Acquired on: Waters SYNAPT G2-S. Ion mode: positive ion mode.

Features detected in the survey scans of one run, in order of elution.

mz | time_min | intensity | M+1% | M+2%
218.135 | 2.82 | 8.4e5 | 12 | 1
159.059 | 2.82 | 7.7e4 | 6 | -
85.021 | 2.82 | 7.5e4 | 4 | -
144.095 | 2.82 | 6.3e3 | - | -
435.276 | 2.82 | 6.2e3 | - | -
240.117 | 2.82 | 5.7e3 | 12 | -
457.259 | 2.82 | 4.8e3 | 24 | -
675.407 | 2.82 | 4.4e3 | 26 | -
60.073 | 2.82 | 3.9e3 | - | -
736.378 | 2.82 | 3.7e3 | 39 | 9
181.041 | 2.82 | 2.0e3 | - | -
742.394 | 2.82 | 2.0e3 | 44 | -
454.250 | 2.82 | 1.4e3 | - | -
535.206 | 2.82 | 1.3e3 | 37 | -
519.233 | 2.82 | 1.2e3 | 16 | -
302.091 | 2.82 | 8.2e2 | - | -
256.093 | 2.82 | 7.8e2 | - | -
525.251 | 2.85 | 1.4e3 | 24 | -
587.223 | 2.85 | 9.2e2 | - | -
603.198 | 2.85 | 9.2e2 | - | -
170.972 | 2.97 | 7.4e2 | - | -
99.037 | 3.21 | 9.3e2 | - | -
72.930 | 3.29 | 1.7e3 | - | -
194.112 | 4.04 | 8.2e2 | - | -
194.113 | 4.23 | 9.8e2 | 18 | -
280.094 | 4.38 | 7.8e2 | - | -
173.072 | 4.56 | 1.1e3 | - | -
204.154 | 4.64 | 8.6e3 | 9 | -
162.107 | 4.66 | 7.9e2 | - | -
214.912 | 4.86 | 8.7e2 | - | -
217.100 | 5.01 | 4.1e3 | 10 | -
280.095 | 5.12 | 7.0e2 | - | -
485.367 | 5.17 | 7.2e2 | 26 | -
104.001 | 5.22 | 8.6e2 | - | -
219.050 | 5.23 | 1.2e3 | - | -
232.151 | 5.23 | 8.2e2 | - | -
157.077 | 5.34 | 2.1e3 | - | -
141.952 | 5.38 | 1.4e3 | - | -
261.128 | 5.43 | 1.8e3 | - | -
280.095 | 5.63 | 7.1e2 | - | -
102.005 | 5.72 | 7.6e2 | - | -
305.157 | 5.85 | 1.1e3 | - | -
283.174 | 5.85 | 8.3e2 | - | -
200.140 | 5.91 | 7.4e2 | - | -
238.151 | 5.93 | 7.4e3 | 35 | -
332.207 | 5.93 | 1.8e3 | - | -
379.137 | 5.93 | 9.1e2 | - | -
280.097 | 5.99 | 7.1e2 | - | -
202.139 | 6.08 | 2.1e3 | - | -
344.208 | 6.12 | 1.9e3 | 24 | -
144.095 | 6.12 | 8.5e2 | - | -
327.202 | 6.20 | 1.6e3 | - | -
349.184 | 6.20 | 1.4e3 | 16 | -
191.138 | 6.22 | 7.5e2 | - | -
102.006 | 6.24 | 7.2e2 | - | -
231.116 | 6.26 | 8.3e2 | - | -
126.964 | 6.27 | 7.3e2 | - | -
316.212 | 6.28 | 1.6e3 | 21 | -
218.171 | 6.35 | 2.0e3 | 10 | -
213.105 | 6.45 | 3.2e3 | 12 | -
393.213 | 6.48 | 1.3e3 | - | -
137.981 | 6.50 | 1.7e3 | - | -
371.229 | 6.50 | 1.5e3 | - | -
173.075 | 6.55 | 7.3e2 | - | -
215.121 | 6.67 | 1.8e4 | 13 | -
277.094 | 6.67 | 1.2e3 | 20 | -
453.216 | 6.75 | 7.2e2 | - | -
432.285 | 6.77 | 2.3e3 | 13 | -
415.259 | 6.77 | 1.4e3 | - | -
476.313 | 6.98 | 2.3e3 | - | -
481.271 | 6.98 | 1.0e3 | - | -
332.207 | 7.10 | 2.2e3 | - | -
520.342 | 7.12 | 2.3e3 | 23 | -
525.299 | 7.12 | 1.2e3 | - | -
503.314 | 7.12 | 8.8e2 | - | -
157.077 | 7.13 | 6.9e2 | - | -
200.140 | 7.19 | 7.4e2 | - | -
564.371 | 7.25 | 2.0e3 | 24 | -
569.329 | 7.26 | 1.0e3 | - | -
192.154 | 7.26 | 8.1e2 | - | -
259.175 | 7.30 | 8.5e2 | - | -
608.400 | 7.35 | 1.3e3 | - | -
261.186 | 7.48 | 6.7e5 | 11 | 1
201.107 | 7.48 | 2.1e5 | 8 | 1
260.250 | 7.48 | 1.7e5 | 8 | -
85.021 | 7.48 | 1.2e5 | 3 | -
541.357 | 7.48 | 1.5e4 | 28 | -
144.095 | 7.48 | 1.2e4 | - | -
282.166 | 7.48 | 9.1e3 | 18 | -
223.090 | 7.48 | 5.9e3 | 14 | -
60.073 | 7.48 | 5.2e3 | - | -
930.523 | 7.48 | 7.6e2 | - | -
260.185 | 7.52 | 1.7e6 | - | -
99.073 | 7.52 | 5.8e3 | 12 | -
344.139 | 7.52 | 2.7e3 | - | -
609.349 | 7.52 | 2.3e3 | - | -
557.332 | 7.52 | 1.8e3 | - | -
298.141 | 7.52 | 1.3e3 | - | -
260.542 | 7.52 | 9.2e2 | - | -
182.185 | 7.61 | 7.4e3 | 15 | -
